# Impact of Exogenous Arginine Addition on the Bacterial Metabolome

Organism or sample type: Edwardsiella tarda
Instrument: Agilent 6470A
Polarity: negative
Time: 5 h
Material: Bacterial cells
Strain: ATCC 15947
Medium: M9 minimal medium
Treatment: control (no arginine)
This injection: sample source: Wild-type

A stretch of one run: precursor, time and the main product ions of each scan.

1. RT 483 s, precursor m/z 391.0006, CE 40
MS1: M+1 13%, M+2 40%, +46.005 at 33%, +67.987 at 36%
- major: 216.9877, 226.0460, 266.9872, 302.9866, 350.9884

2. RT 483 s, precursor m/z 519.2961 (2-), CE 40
- major: 78.9577, 134.0459, 152.9948, 217.7086, 217.7353, 267.2329, 501.2430
- moderate: 192.9875, 314.9870, 519.2939

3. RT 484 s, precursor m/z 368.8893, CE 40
- major: 199.1695, 200.1731
- moderate: 78.9577, 110.9843, 164.9264, 201.1764, 218.8921, 218.9190, 264.9901, 328.9817

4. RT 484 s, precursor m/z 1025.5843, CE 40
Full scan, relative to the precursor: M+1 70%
- major: 78.9577, 152.9947, 267.2325, 560.2992, 1025.5804
- moderate: 96.9682
- minor: 229.1569, 440.9916, 558.2545, 701.0054

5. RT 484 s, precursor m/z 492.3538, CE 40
- major: 78.9577, 152.9947, 227.2016, 255.2333, 267.2331
- moderate: 67.0210, 187.8990, 225.1854, 295.2651, 428.7817

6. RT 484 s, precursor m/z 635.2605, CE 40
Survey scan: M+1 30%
- major: 78.9579, 152.9949, 171.0048, 635.2646
- moderate: 158.9770, 226.9660, 266.9859, 326.3355, 407.2224

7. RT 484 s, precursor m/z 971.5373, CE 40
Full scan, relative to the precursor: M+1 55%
- major: 78.9579, 152.9949, 971.5468
- moderate: 96.9684, 219.7516, 219.7783, 227.2011, 253.2182, 520.2686, 546.2877

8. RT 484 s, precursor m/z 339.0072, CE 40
- major: 171.1018, 218.0979, 271.2290
- moderate: 96.9588, 185.0202, 186.7790, 278.9857, 290.9856, 318.9809

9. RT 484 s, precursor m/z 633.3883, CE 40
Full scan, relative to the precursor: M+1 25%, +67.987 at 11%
- major: 267.2329, 633.3890
- moderate: 78.9580, 152.9941, 268.2375, 601.3643
- minor: 77.0752, 238.0494, 333.1208, 339.2132

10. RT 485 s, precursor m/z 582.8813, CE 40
- major: 78.9578, 146.9601, 152.9947, 174.9553, 242.9434
- moderate: 200.0661, 219.0508, 310.9295, 378.9207, 381.2039

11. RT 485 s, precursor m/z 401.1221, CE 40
- major: 96.9588, 218.1540, 265.1477
- moderate: 54.9334, 112.9840, 300.9856, 333.1358, 340.9836, 360.9867, 380.9938

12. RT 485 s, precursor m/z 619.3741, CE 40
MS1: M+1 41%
- major: 219.2559, 267.2328, 619.3734
- moderate: 78.9577, 152.9946, 219.2294, 224.8691, 227.2014, 279.7162, 324.0031

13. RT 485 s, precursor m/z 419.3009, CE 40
- major: 115.9191, 130.9430, 358.9975
- moderate: 226.1627, 265.1483, 283.2617, 289.1440, 416.1277

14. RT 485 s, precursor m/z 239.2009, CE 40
- major: 102.9556, 223.0278, 239.2013
- moderate: 112.9847, 190.9925, 198.9812, 218.9864, 220.9550, 220.9781
- minor: 199.0000

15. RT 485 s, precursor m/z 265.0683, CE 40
- major: 96.9591

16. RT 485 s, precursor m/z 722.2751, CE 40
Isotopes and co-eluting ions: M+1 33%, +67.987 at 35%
- major: 78.9578, 152.9943, 192.9883, 220.8892, 227.2005
- moderate: 196.0379, 272.0315, 290.0414, 500.2395, 518.2479

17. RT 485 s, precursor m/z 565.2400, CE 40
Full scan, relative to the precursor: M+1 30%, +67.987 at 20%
- major: 59.0127, 217.8912, 497.2525
- moderate: 61.0807, 78.9575, 141.8349, 152.9945, 217.9173, 248.0935, 269.2122

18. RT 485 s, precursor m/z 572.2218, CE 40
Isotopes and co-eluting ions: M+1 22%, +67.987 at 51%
- major: 217.9013, 239.2007, 436.2455
- moderate: 78.9578, 152.9944, 217.8616, 217.9464, 224.8591, 267.2326, 504.2387

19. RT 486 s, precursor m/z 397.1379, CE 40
- major: 397.1389
- moderate: 90.9320, 115.9193, 146.9222, 167.0871, 192.9275, 381.1072
- minor: 78.9578, 130.9428, 376.9932

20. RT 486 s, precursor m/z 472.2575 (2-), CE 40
- major: 152.9944, 218.4908, 227.2013, 472.2586
- moderate: 78.9576, 163.7898, 218.4645, 303.4442, 570.9859, 717.3096

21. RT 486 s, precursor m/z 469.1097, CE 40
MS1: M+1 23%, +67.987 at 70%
- major: 96.9589, 265.1476
- moderate: 78.9580, 112.9846, 219.8142, 248.9603, 333.1353
- minor: 80.0196, 177.9136, 188.9518

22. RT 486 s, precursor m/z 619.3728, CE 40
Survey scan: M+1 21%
- major: 217.9198, 267.2328, 619.3755
- moderate: 78.9578, 152.9948, 217.9455, 227.2009, 229.2794, 601.3663

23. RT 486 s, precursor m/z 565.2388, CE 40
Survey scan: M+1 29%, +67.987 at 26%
- major: 59.0127, 152.9953, 217.7836, 497.2525
- moderate: 78.9577, 89.0750, 103.9433, 227.0317, 269.2119, 436.1057

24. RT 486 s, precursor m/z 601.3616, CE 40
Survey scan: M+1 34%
- major: 267.2325, 601.3631
- moderate: 78.9577, 152.9948, 192.9273, 219.9718, 219.9991, 287.2482, 288.1118, 529.2963

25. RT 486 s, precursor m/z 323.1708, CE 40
- major: 96.9589, 265.1481, 302.9876
- moderate: 116.9945, 198.9995, 216.9888, 219.0059, 262.9946, 266.1500, 282.9789

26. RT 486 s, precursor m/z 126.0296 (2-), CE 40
- major: 126.0295, 220.9807
- moderate: 74.3883, 81.0335, 141.3662, 215.7270, 220.9591, 223.2793

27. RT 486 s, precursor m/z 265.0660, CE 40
- major: 96.9591

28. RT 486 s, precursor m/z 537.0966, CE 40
- major: 96.9588, 265.1478, 333.1354
- moderate: 78.9578, 112.9847, 137.8797, 152.9948, 227.2010

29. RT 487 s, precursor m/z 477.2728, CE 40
- major: 227.2011
- moderate: 78.9578, 152.9951, 227.1755, 227.2252, 309.2788, 477.2751
- minor: 292.9868, 313.2821, 474.3906

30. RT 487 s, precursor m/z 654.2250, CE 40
- major: 78.9577, 152.9947, 192.9875, 518.2493
- moderate: 196.0371, 208.0377, 227.2010, 272.0305, 290.0396, 500.2394

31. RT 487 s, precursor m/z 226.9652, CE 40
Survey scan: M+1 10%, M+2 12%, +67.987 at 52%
- major: 130.9824, 158.9774
- moderate: 86.9925, 92.9941, 102.9876, 114.9875, 142.9910, 162.9977, 186.9991
- minor: 159.9792

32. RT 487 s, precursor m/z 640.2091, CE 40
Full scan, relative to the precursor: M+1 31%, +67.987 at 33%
- major: 78.9573, 220.9706, 220.9936, 239.2012, 436.2455
- moderate: 209.8042, 220.9492, 293.7919, 317.3518, 470.0176

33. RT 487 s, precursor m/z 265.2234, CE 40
- major: 96.9591

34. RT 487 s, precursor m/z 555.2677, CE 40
- major: 78.9578, 152.9949, 227.2010
- moderate: 96.9682, 108.9391, 265.1468, 381.2055, 424.2496, 555.2731

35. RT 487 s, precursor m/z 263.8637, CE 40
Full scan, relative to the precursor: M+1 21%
- major: 96.9590
- minor: 218.7718

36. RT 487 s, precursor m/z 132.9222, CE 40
- major: 115.9195
- moderate: 100.9324, 116.9195, 117.9174, 132.9223

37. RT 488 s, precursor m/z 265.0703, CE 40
- major: 96.9592

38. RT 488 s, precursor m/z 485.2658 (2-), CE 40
- major: 78.9579, 152.9950, 218.1056, 227.2011, 253.2172, 485.2645
- moderate: 228.2046, 467.2648, 717.3209, 743.3355

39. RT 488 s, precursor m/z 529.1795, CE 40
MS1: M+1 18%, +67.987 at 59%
- major: 225.1855, 393.2048
- moderate: 78.9578, 185.0219, 218.9146, 461.1898
- minor: 216.2548, 278.2324, 287.3011, 321.9076

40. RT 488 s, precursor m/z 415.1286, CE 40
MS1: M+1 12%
- major: 185.0775, 415.1289
- moderate: 78.9578, 217.7876, 217.8146
- minor: 167.0860, 169.0469, 169.0846, 314.9852, 374.9886

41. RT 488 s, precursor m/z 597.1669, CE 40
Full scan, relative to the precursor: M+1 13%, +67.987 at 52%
- major: 218.0459, 225.1860, 393.2043, 461.1924
- moderate: 78.9579, 112.9847, 152.9955, 218.0718, 473.6927

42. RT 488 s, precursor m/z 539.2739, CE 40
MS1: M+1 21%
- major: 227.2011
- moderate: 78.9579, 100.9322, 115.9196, 130.9432, 152.9947, 219.9740, 220.0008, 267.1465, 477.2746

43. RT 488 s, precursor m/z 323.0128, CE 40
- major: 96.9590, 265.1476
- moderate: 61.9576, 190.0812, 198.9984, 216.9891, 219.9852, 224.8611, 282.9801, 302.9891

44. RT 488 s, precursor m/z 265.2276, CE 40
- major: 96.9591

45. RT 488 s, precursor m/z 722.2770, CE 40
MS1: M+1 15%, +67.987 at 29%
- major: 78.9579, 152.9947, 192.9871, 227.2012
- moderate: 196.0376, 302.2863, 518.2455

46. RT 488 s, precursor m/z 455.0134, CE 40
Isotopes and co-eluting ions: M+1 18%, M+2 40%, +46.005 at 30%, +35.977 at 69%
- major: 78.9577, 112.9848, 138.8522, 152.9952, 170.0688, 225.1860, 226.1898, 310.9964

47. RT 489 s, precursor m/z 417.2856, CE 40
- major: 54.9670, 54.9709, 65.0338, 160.9030, 169.1371, 249.1435, 328.9806, 376.9849

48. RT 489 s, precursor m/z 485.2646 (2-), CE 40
- major: 78.9578, 152.9948, 227.2013, 253.2169, 485.2692
- moderate: 218.3481, 220.9698, 228.2050, 467.2647, 717.3187

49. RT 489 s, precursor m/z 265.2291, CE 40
- major: 96.9591

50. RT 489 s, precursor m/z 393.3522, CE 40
- major: 225.1860
- minor: 78.9578, 110.9841, 185.0213, 226.1889

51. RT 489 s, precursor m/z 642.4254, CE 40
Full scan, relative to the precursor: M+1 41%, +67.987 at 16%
- major: 218.0601, 267.2332, 642.4233
- moderate: 78.9578, 152.9952, 218.0335, 268.2385
- minor: 139.1323, 284.9742, 374.1860

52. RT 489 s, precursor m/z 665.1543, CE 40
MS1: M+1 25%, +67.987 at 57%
- major: 112.9847, 225.1855, 461.1927
- moderate: 78.9577, 149.1181, 214.0201, 224.8551, 393.2061, 519.7976

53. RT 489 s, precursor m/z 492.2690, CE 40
- major: 227.2012, 424.2466
- minor: 78.9578, 214.0475, 220.2261, 228.2052

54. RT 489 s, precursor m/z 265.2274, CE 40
- major: 96.9591

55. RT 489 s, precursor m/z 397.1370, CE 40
- major: 397.1382
- moderate: 72.0913, 90.9325, 115.9196, 124.9067, 146.9225, 167.0869, 192.9289, 356.9805, 381.1128

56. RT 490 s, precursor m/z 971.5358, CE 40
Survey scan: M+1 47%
- major: 78.9577, 152.9947, 217.9107
- moderate: 96.9681, 227.2005, 253.2163, 520.2708, 546.2846, 916.9316, 971.5346

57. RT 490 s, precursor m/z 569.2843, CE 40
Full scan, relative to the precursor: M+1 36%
- major: 78.9577, 152.9947
- moderate: 217.8894, 217.9255, 224.8788, 227.2023, 297.1545, 381.2057, 384.9905, 569.2896

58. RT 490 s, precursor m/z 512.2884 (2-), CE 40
- major: 152.9948, 217.8319, 267.2329, 512.2876
- moderate: 78.9577, 217.8578, 227.2014, 228.2051, 268.2370, 757.3536

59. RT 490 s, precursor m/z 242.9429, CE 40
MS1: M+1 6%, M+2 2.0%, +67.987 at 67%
- major: 146.9600, 174.9551
- moderate: 118.9650, 217.8625
- minor: 160.9760, 217.8361

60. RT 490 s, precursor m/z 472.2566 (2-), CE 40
- major: 152.9950, 227.2009, 472.2578
- moderate: 78.9580, 218.4398, 218.4450, 218.4887, 220.9556, 220.9777, 893.2256

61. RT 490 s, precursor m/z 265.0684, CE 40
- major: 96.9591

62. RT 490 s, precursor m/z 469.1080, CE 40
- major: 96.9587, 219.1326, 265.1477
- moderate: 112.9841, 219.1119, 219.1547, 248.9608, 264.9925, 284.9956, 333.1361

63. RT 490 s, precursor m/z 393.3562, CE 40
- major: 225.1859
- moderate: 226.1888
- minor: 78.9577, 110.9840, 185.0209

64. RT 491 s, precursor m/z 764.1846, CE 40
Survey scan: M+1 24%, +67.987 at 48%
- major: 112.9844, 227.2012
- moderate: 78.9579, 180.9730, 219.1247, 219.1464, 219.1694, 227.1759, 424.2463, 492.2330

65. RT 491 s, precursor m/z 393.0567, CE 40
- major: 225.1857
- minor: 78.9578, 185.0212, 226.1875

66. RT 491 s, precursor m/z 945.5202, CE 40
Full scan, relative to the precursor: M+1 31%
- major: 78.9577, 152.9945, 227.2009
- moderate: 96.9682, 209.7723, 219.0043, 219.0313, 225.1864, 520.2681, 945.5250

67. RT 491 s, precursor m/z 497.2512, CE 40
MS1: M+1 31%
- major: 59.0127, 78.9579, 152.9949, 269.2122, 497.2579
- moderate: 218.2784, 219.1175, 219.1386, 227.2005, 228.2042

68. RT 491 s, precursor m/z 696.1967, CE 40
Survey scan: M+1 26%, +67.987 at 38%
- major: 227.2011, 424.2463, 492.2339
- moderate: 112.9843
- minor: 78.9576, 180.9713, 196.0374, 214.0489, 228.2035, 560.2206

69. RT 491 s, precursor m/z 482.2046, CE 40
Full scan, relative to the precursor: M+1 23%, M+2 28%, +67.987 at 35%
- major: 227.2011
- moderate: 78.9578, 152.9945, 218.1503, 228.2045, 424.2469, 482.2001
- minor: 285.1611, 381.2048, 425.2509

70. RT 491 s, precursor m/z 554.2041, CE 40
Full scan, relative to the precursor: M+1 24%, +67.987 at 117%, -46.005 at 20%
- major: 78.9578, 164.9262, 196.0372, 298.0002, 347.1306, 508.1978
- moderate: 140.0107, 217.9713, 227.2008, 267.2325

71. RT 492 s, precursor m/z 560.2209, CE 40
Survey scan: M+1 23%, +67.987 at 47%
- major: 227.2012, 424.2467
- moderate: 492.2329
- minor: 78.9578, 112.9843, 196.0372, 228.2051

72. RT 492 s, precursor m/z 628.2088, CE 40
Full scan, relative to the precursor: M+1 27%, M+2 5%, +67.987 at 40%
- major: 227.2011, 424.2464
- moderate: 78.9578, 112.9843, 492.2332
- minor: 196.0369, 214.0484, 228.2050

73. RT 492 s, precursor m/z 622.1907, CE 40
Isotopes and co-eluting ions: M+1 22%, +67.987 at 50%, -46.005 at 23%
- major: 78.9578, 164.9257, 196.0370, 217.8674, 298.0009, 347.1302, 508.1976
- moderate: 146.9601, 152.9953, 576.1924

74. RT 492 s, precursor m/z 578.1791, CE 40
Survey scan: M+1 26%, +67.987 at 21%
- major: 100.9323, 115.9195, 130.9429
- moderate: 78.9577, 152.9953, 217.8704, 219.1387, 219.1621, 227.2015, 279.9685

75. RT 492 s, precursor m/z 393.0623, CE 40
- major: 225.1858
- minor: 78.9578, 110.9841, 185.0215, 226.1886

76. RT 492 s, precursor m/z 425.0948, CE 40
- major: 227.2016, 228.2048
- minor: 78.9578, 214.0476

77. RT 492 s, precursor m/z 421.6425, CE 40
- major: 152.9948, 225.1854, 253.2169
- moderate: 78.9578, 167.0108, 254.2207
- minor: 110.9844, 185.0202, 225.2086, 227.2008

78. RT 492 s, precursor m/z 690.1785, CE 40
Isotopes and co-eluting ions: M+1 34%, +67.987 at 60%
- major: 78.9583, 174.9553, 265.1477, 508.2031, 576.1907
- moderate: 96.9591, 146.9603, 164.9261, 196.0381, 227.2016

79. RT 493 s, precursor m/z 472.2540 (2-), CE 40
- major: 227.2010
- moderate: 78.9578, 152.9945, 218.3543, 218.4283, 218.4653, 218.4724, 224.8582, 228.2041, 472.2558

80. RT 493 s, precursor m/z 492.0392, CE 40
- major: 227.2012, 424.2466
- minor: 78.9578, 214.0474

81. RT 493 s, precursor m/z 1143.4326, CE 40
- major: 227.2010
- moderate: 112.9844, 221.8389, 221.8600, 424.2465, 492.2319, 871.4917
- minor: 115.9192, 128.9964, 228.2045

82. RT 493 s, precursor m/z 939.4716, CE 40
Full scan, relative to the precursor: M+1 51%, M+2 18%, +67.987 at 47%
- major: 227.2012, 424.2467
- moderate: 492.2339, 871.4858
- minor: 78.9578, 217.8294, 228.2057

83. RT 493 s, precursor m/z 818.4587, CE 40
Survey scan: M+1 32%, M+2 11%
- major: 225.1853, 227.2010, 424.2472
- moderate: 218.8352, 393.2042
- minor: 78.9576, 214.0468, 218.8145, 218.8557, 225.1597

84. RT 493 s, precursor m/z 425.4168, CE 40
- major: 227.2012, 228.2049
- minor: 78.9578, 229.2072

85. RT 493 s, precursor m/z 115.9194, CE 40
- major: 99.9246, 115.9197
- minor: 100.9249

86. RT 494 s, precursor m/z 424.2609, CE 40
- major: 227.2015
- minor: 78.9578, 228.2041

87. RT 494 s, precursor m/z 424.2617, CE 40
- major: 227.2019
- minor: 78.9578, 228.2045

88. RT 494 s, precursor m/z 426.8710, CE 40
- major: 227.2012, 228.2046, 229.2073
- moderate: 78.9578, 230.2095
- minor: 140.0110, 216.0517, 218.8499

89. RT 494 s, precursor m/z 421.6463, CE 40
- major: 225.1852, 253.2168
- moderate: 78.9575, 152.9946, 167.0100, 227.2012, 254.2210
- minor: 84.0009, 353.1983, 373.8510

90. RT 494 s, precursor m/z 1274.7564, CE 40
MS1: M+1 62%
- major: 227.2012, 424.2466
- minor: 228.2044, 425.2503

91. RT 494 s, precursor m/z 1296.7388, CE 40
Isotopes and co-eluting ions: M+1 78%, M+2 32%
- major: 227.2012, 871.4841
- moderate: 424.2464
- minor: 228.2047, 872.4934

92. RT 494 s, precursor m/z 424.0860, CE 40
- major: 227.2016
- minor: 78.9578, 214.0478

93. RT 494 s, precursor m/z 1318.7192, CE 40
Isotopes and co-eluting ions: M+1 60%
- major: 227.2013, 424.2467
- moderate: 871.4836
- minor: 214.0481, 228.2045, 425.2516, 872.4855

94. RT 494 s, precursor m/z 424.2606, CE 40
- major: 227.2015
- minor: 78.9578, 214.0478, 228.2044

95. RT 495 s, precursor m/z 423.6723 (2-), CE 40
- major: 227.2014
- minor: 78.9578, 218.8367

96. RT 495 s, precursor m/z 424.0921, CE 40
- major: 227.2015
- minor: 78.9578, 228.2044

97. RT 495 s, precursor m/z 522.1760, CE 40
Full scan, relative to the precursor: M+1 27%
- major: 78.9578, 152.9947, 194.8996, 227.2007, 522.1767
- moderate: 139.9645, 176.8884, 177.8970, 218.1263, 486.1566

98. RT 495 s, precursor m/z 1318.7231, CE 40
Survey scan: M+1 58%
- major: 227.2012, 424.2465
- moderate: 871.4835
- minor: 228.2044, 425.2480, 872.4857

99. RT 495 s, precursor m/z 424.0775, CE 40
- major: 227.2015
- minor: 78.9577, 228.2050

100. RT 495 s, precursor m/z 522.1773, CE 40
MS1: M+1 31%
- major: 78.9578, 152.9948, 194.9002, 227.2010, 522.1776
- moderate: 97.9300, 139.9647, 176.8880, 177.8968, 218.1132
